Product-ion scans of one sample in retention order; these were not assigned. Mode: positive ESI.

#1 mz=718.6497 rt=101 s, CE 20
89.0605: 876; 133.0863: 1000; 474.7909: 475; 519.1260: 422; 564.4033: 492

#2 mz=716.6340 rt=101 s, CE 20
59.0500: 437; 87.0445: 231; 89.0600: 286; 101.0602: 1000; 117.0912: 322; 133.0861: 533; 146.8861: 146; 175.1326: 201
177.1125: 237; 199.7973: 146; 227.2010: 297; 291.2547: 166; 317.7691: 152

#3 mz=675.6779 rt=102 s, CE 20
59.0501: 778; 59.0749: 241; 89.0605: 354; 101.0611: 275; 117.0915: 1000; 118.0951: 304; 133.0862: 347; 228.7463: 251
312.1451: 271; 327.9767: 269; 346.1760: 273; 352.1396: 252; 547.3262: 291; 600.4036: 304

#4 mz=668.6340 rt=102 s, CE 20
133.0863: 1000; 199.1319: 582; 363.2179: 634; 393.1628: 670

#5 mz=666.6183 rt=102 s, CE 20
59.0501: 1000; 73.0295: 118; 117.0911: 737; 127.0881: 103; 133.0862: 186; 175.1332: 323; 177.1129: 119; 233.1745: 203
255.2335: 121; 296.6876: 149; 416.7086: 111; 602.7530: 118

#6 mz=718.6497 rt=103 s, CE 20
71.0958: 200; 71.1008: 1000; 71.1033: 206; 89.0604: 107; 133.0864: 209; 165.8888: 60; 165.9030: 72; 277.2943: 62
378.9444: 62; 384.1034: 62; 386.1447: 60; 413.2780: 67

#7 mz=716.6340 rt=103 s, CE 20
59.0500: 359; 87.0448: 172; 87.9163: 137; 89.0603: 498; 101.0601: 1000; 117.0913: 226; 133.0861: 392; 177.1120: 393
227.2008: 231; 252.7276: 161; 331.7845: 159; 662.8864: 158

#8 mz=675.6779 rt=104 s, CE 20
50.9419: 235; 59.0501: 1000; 117.0914: 840; 175.1327: 379; 202.1680: 286; 211.9950: 266; 302.6985: 268; 365.3708: 245
434.1892: 263; 482.8930: 274; 487.0848: 255; 509.1386: 311; 564.9666: 255; 574.7136: 302

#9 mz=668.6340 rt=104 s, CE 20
59.0500: 1000; 74.8888: 509; 133.0860: 680; 184.8149: 460; 199.1337: 898; 530.1179: 663; 577.2333: 589

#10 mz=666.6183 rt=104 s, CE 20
59.0500: 1000; 115.0759: 98; 117.0913: 699; 175.1327: 314; 190.0528: 95; 233.1739: 126; 354.6823: 93; 502.3466: 87

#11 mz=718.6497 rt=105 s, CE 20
85.9226: 491; 87.8648: 473; 89.0603: 1000; 99.0444: 497; 101.0596: 461; 133.0863: 661; 341.8077: 477

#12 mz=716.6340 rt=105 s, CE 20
59.0501: 261; 71.0987: 1000; 71.1026: 202; 73.0294: 71; 87.0446: 83; 89.0603: 249; 101.0599: 444; 117.0915: 132
133.0859: 288; 177.1116: 73; 211.9911: 70; 227.2025: 89; 271.3052: 68; 278.0491: 70

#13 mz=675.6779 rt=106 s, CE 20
58.0786: 243; 59.0500: 1000; 74.9120: 222; 89.0602: 376; 114.1360: 269; 117.0915: 961; 146.9754: 248; 175.1325: 360
213.1550: 247; 323.1847: 430; 370.2073: 241; 490.2543: 414

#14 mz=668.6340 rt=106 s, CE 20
81.0545: 579; 133.0859: 1000; 199.1343: 833; 203.8452: 790; 234.8330: 633; 255.2315: 850; 268.1018: 640; 279.9261: 662
361.9751: 736; 409.2044: 686

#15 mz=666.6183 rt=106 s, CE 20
52.0662: 91; 59.0501: 1000; 87.0449: 110; 115.0760: 91; 117.0912: 710; 133.0855: 153; 175.1331: 389; 229.8095: 87
233.1754: 144; 367.2937: 102

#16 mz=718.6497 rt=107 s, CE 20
59.0500: 688; 75.0092: 522; 89.0605: 1000; 133.8663: 623; 162.8224: 716; 184.0736: 786; 396.9878: 651; 554.2892: 681
642.3955: 748

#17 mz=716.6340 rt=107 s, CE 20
59.0501: 572; 89.0604: 458; 101.0601: 1000; 117.0912: 513; 133.0860: 524; 143.0041: 146; 159.1010: 170; 177.1122: 527
315.3812: 185; 350.6582: 155; 351.8320: 175; 364.4051: 171; 445.9170: 172; 651.2659: 180

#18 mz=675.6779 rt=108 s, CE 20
59.0502: 804; 89.0603: 314; 117.0914: 1000; 133.0860: 364; 175.1327: 348; 177.1121: 349; 236.1941: 272; 267.1209: 296
323.1857: 281; 416.1777: 253; 433.1863: 323; 434.1901: 397; 489.2458: 296; 528.3029: 357

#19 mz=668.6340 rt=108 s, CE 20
59.0501: 589; 67.0670: 424; 199.1340: 1000; 215.1283: 482; 227.1993: 449; 340.3849: 414; 359.8758: 469

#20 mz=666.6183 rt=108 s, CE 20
59.0500: 1000; 89.0604: 98; 115.0758: 168; 117.0914: 659; 133.0862: 122; 175.1332: 333; 200.1633: 93; 233.1750: 137
255.2323: 94; 351.9909: 94; 388.9014: 77; 396.9723: 92; 402.7043: 95; 569.6053: 109

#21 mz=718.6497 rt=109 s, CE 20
89.0609: 583; 133.0860: 1000; 184.0737: 688; 243.9267: 489; 407.3658: 560; 427.4721: 556; 638.9614: 646

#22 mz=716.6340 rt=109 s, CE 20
59.0501: 465; 83.8921: 146; 87.0445: 255; 89.0601: 839; 101.0601: 1000; 117.0912: 435; 133.0858: 661; 146.0947: 222
175.1328: 164; 177.1117: 411; 309.8773: 170; 312.7328: 144; 503.3084: 221; 513.1551: 158

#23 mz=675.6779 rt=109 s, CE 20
59.0501: 209; 71.0976: 1000; 71.1018: 291; 71.1045: 148; 117.0914: 212; 175.1340: 172; 323.1853: 144; 324.1898: 92
416.1790: 138; 433.1839: 103; 434.1875: 209; 472.2420: 223; 490.2499: 121; 528.3027: 198

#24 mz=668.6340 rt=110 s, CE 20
59.9566: 694; 63.0256: 771; 113.0199: 837; 120.0097: 747; 133.0865: 1000; 195.9462: 698; 199.1333: 884; 445.9316: 872
545.6843: 773; 605.4531: 767

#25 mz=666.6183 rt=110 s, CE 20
59.0501: 1000; 73.0294: 92; 89.0605: 124; 117.0912: 728; 118.0943: 106; 133.0862: 125; 152.9128: 77; 164.9640: 80
175.1331: 275; 233.1749: 178; 255.2320: 98; 445.9193: 99; 461.8103: 88; 598.3116: 92

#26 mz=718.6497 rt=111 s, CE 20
53.9730: 384; 60.9414: 374; 83.0283: 419; 89.0600: 504; 123.9762: 450; 133.0863: 1000; 213.1509: 441; 640.5327: 486

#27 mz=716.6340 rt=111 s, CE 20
59.0502: 569; 74.0851: 159; 87.0445: 168; 89.0604: 882; 101.0603: 1000; 117.0914: 443; 133.0862: 921; 166.0265: 144
175.1328: 193; 177.1119: 575; 227.1306: 144; 233.1760: 171; 336.9308: 165; 503.3059: 231

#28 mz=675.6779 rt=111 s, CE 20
59.0501: 1000; 89.0604: 359; 117.0913: 894; 175.1329: 331; 267.1221: 559; 268.1273: 322; 323.1874: 608; 324.1879: 626
433.1852: 523; 434.1887: 787; 471.2368: 344; 490.2527: 935; 527.2982: 382; 528.3036: 734

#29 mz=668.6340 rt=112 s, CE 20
59.0502: 98; 70.9361: 57; 71.0948: 242; 71.0997: 1000; 71.1023: 242; 112.1260: 70; 199.1330: 110; 212.0445: 68
307.2880: 62; 507.3066: 77; 511.0228: 68; 593.6484: 75

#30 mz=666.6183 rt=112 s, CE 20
59.0500: 1000; 87.0449: 118; 89.0604: 109; 101.0967: 101; 108.0867: 71; 115.0756: 142; 117.0912: 679; 118.0944: 76
119.9303: 83; 133.0863: 95; 157.1237: 82; 175.1333: 332; 233.1748: 139

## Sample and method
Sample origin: Homo sapiens
Instrument: Thermo Q Exactive Plus Orbitrap
Clinical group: obese
Material: adipose tissue
Sample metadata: depot location: Subcutaneous
Data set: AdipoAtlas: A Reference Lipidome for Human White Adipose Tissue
